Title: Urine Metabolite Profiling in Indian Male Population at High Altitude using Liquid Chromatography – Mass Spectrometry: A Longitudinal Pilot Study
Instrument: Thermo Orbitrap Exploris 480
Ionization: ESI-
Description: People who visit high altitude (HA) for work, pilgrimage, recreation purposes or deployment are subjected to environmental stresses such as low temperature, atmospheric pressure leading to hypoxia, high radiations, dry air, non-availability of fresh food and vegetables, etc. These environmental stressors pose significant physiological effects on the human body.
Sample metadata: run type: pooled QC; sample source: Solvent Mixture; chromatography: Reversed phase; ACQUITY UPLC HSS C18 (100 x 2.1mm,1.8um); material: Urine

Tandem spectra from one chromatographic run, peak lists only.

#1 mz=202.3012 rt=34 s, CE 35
<peaks>
164.836 [999],
166.833 [290]
</peaks>

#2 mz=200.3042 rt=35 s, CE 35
<peaks>
162.839 [999],
164.836 [866]
</peaks>

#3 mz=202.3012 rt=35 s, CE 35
<peaks>
164.836 [999],
166.833 [300]
</peaks>

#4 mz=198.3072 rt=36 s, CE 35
<peaks>
160.842 [394],
162.839 [999]
</peaks>

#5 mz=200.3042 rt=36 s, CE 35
<peaks>
162.839 [999],
164.836 [813]
</peaks>

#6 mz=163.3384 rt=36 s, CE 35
<peaks>
91.055 [141],
118.030 [180],
118.992 [281],
119.050 [409],
120.045 [772],
125.873 [482],
126.873 [134],
127.870 [999],
136.040 [639]
</peaks>

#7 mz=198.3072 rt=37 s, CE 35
<peaks>
160.842 [385],
162.839 [999]
</peaks>

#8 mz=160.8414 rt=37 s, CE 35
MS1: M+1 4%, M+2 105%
<peaks>
44.998 [107],
57.034 [17],
59.014 [21],
72.996 [68],
88.991 [90],
99.045 [17],
104.986 [96],
116.986 [328],
125.873 [49],
132.981 [451],
160.842 [999]
</peaks>

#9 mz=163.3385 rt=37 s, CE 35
<peaks>
59.014 [159],
84.088 [122],
118.029 [145],
118.992 [134],
119.050 [569],
119.907 [999],
120.045 [836],
125.873 [362],
127.870 [842],
136.040 [430]
</peaks>

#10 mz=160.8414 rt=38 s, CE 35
<peaks>
44.998 [216],
72.996 [109],
88.991 [225],
104.986 [191],
116.986 [599],
132.981 [999],
160.842 [148]
</peaks>

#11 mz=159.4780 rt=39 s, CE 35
<peaks>
44.998 [300],
70.999 [217],
86.993 [270],
87.994 [33],
102.988 [135],
114.988 [999],
115.989 [90],
130.983 [861],
131.984 [106]
</peaks>

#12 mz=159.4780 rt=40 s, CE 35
<peaks>
44.998 [242],
70.999 [211],
86.994 [233],
102.988 [149],
114.988 [999],
115.989 [100],
130.983 [823],
131.984 [87]
</peaks>

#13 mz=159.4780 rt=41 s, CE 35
<peaks>
44.998 [284],
70.999 [234],
86.994 [283],
102.988 [128],
114.988 [999],
115.989 [101],
130.983 [813],
131.984 [80]
</peaks>

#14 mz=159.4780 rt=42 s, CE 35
<peaks>
44.998 [278],
70.999 [229],
86.994 [258],
102.988 [130],
114.988 [999],
115.989 [97],
130.983 [788],
131.984 [85]
</peaks>

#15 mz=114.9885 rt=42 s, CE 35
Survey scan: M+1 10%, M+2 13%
<peaks>
41.999 [397],
44.998 [954],
47.002 [999],
61.923 [303],
70.999 [566],
71.050 [284],
74.025 [512],
75.109 [284],
86.993 [626],
92.086 [271],
102.989 [496]
</peaks>

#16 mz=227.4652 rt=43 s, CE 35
<peaks>
96.960 [35],
114.988 [134],
130.983 [206],
152.917 [222],
158.978 [179],
164.926 [53],
180.912 [999]
</peaks>

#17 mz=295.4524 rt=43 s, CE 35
<peaks>
60.975 [192],
78.959 [537],
96.960 [352],
118.942 [999],
120.937 [233],
121.063 [174],
122.145 [153],
134.916 [267],
139.184 [196],
154.061 [246],
164.944 [187]
</peaks>

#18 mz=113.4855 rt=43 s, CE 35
<peaks>
68.996 [999],
84.990 [58],
85.029 [59]
</peaks>

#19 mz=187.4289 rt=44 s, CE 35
<peaks>
67.006 [64],
78.959 [157],
94.949 [60],
99.868 [67],
118.942 [999],
125.097 [159],
158.934 [715],
167.834 [64]
</peaks>

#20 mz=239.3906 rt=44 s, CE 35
<peaks>
78.959 [999],
96.960 [913],
120.012 [52],
124.007 [39],
220.889 [98]
</peaks>

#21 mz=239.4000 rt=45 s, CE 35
<peaks>
74.007 [41],
78.959 [999],
94.925 [38],
96.922 [122],
96.960 [748],
96.969 [125],
120.012 [106],
124.007 [44],
154.917 [31],
170.883 [38],
178.897 [84],
220.889 [63]
</peaks>

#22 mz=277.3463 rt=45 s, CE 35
<peaks>
78.959 [301],
92.928 [153],
96.922 [41],
96.960 [766],
96.969 [348],
98.955 [81],
102.957 [89],
118.942 [384],
138.914 [270],
156.915 [753],
156.924 [999],
187.108 [34],
192.873 [85],
198.906 [31],
198.917 [50],
238.900 [140]
</peaks>

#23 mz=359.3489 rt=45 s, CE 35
<peaks>
78.959 [308],
96.922 [41],
96.960 [999],
154.928 [62],
180.907 [151],
198.908 [38],
220.890 [40],
222.893 [66],
238.878 [83],
238.900 [287],
260.872 [224],
260.884 [143],
294.831 [61],
298.854 [32],
312.829 [69],
322.837 [537],
340.825 [31],
340.850 [114]
</peaks>

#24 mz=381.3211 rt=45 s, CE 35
<peaks>
78.959 [393],
92.928 [68],
94.925 [107],
96.922 [45],
96.960 [83],
114.051 [36],
161.125 [36],
176.900 [73],
236.855 [70],
237.978 [36],
238.853 [66],
238.876 [53],
238.888 [115],
256.898 [58],
260.873 [999],
260.885 [135],
274.297 [38],
276.857 [41],
278.873 [38],
296.856 [44],
312.819 [45],
316.814 [47],
334.783 [41],
362.824 [80]
</peaks>

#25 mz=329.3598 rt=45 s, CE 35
<peaks>
78.959 [421],
92.928 [999],
94.925 [390],
96.922 [105],
96.960 [325],
96.969 [122],
102.957 [53],
135.030 [40],
136.917 [98],
150.886 [66],
154.928 [120],
176.900 [330],
176.910 [63],
178.897 [84],
186.929 [46],
192.874 [79],
193.035 [45],
234.868 [360],
252.830 [48],
254.874 [56],
260.870 [300],
260.884 [60],
292.819 [113]
</peaks>

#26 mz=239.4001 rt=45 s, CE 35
<peaks>
74.007 [80],
78.959 [999],
89.024 [38],
92.928 [34],
94.925 [139],
96.922 [480],
96.960 [555],
96.969 [122],
102.956 [92],
119.035 [39],
119.947 [51],
120.012 [231],
124.007 [130],
154.062 [34],
154.906 [81],
154.916 [86],
154.927 [49],
164.934 [67],
164.944 [40],
165.040 [49],
168.077 [103],
170.883 [93],
170.893 [57],
178.897 [285],
180.893 [44],
180.912 [43],
221.066 [92]
</peaks>

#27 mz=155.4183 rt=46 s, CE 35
<peaks>
78.959 [161],
96.960 [853],
96.969 [999],
136.917 [199]
</peaks>

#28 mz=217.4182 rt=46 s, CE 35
<peaks>
78.959 [237],
96.922 [105],
96.960 [819],
96.969 [999],
148.950 [38],
181.071 [140],
198.917 [72]
</peaks>

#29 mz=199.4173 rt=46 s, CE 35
<peaks>
78.959 [999],
96.960 [52],
124.007 [46],
124.991 [77],
136.007 [35],
137.097 [30],
155.107 [72]
</peaks>

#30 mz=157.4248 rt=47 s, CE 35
<peaks>
78.959 [182],
96.960 [394],
96.969 [999],
97.004 [159],
98.956 [49],
113.060 [33],
114.031 [146],
138.914 [200]
</peaks>

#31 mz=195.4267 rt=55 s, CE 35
<peaks>
96.960 [999],
115.003 [87],
124.007 [41]
</peaks>

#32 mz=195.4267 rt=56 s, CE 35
<peaks>
96.960 [999],
115.003 [75],
124.007 [52],
152.002 [41]
</peaks>

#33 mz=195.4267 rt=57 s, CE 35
<peaks>
96.960 [999],
115.003 [54],
124.007 [72],
152.002 [74]
</peaks>

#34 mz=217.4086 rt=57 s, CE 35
<peaks>
96.960 [999],
119.035 [63]
</peaks>

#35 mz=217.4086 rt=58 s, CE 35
<peaks>
96.960 [999]
</peaks>

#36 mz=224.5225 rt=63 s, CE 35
<peaks>
124.007 [999]
</peaks>

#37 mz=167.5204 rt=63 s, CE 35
<peaks>
41.998 [82],
69.009 [39],
96.020 [113],
97.004 [38],
124.015 [999],
125.018 [35]
</peaks>

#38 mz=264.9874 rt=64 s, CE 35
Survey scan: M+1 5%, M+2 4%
<peaks>
96.960 [999]
</peaks>

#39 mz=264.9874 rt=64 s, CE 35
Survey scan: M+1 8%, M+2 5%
<peaks>
96.960 [999]
</peaks>

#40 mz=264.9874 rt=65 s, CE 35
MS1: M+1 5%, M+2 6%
<peaks>
96.960 [999]
</peaks>

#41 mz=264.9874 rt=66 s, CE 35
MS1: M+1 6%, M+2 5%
<peaks>
96.960 [999]
</peaks>

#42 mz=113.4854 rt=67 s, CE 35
<peaks>
68.996 [999]
</peaks>

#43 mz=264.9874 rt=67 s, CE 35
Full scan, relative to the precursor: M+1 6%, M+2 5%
<peaks>
96.960 [999]
</peaks>

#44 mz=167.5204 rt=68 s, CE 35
<peaks>
41.999 [102],
96.020 [61],
124.015 [999],
125.018 [32]
</peaks>

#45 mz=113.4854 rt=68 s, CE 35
<peaks>
68.996 [999]
</peaks>

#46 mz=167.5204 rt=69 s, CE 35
<peaks>
41.998 [107],
44.998 [34],
67.085 [32],
69.009 [47],
79.038 [31],
96.020 [79],
123.028 [43],
124.015 [999],
124.040 [38]
</peaks>

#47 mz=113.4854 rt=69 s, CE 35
<peaks>
68.996 [999]
</peaks>

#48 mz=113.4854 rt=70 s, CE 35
<peaks>
68.996 [999]
</peaks>

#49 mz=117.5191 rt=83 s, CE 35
<peaks>
73.029 [999],
74.033 [34],
99.008 [108]
</peaks>

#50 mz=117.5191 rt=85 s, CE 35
<peaks>
73.029 [999],
74.033 [32],
99.008 [81]
</peaks>

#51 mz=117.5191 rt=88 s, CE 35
<peaks>
73.029 [999],
74.033 [31]
</peaks>
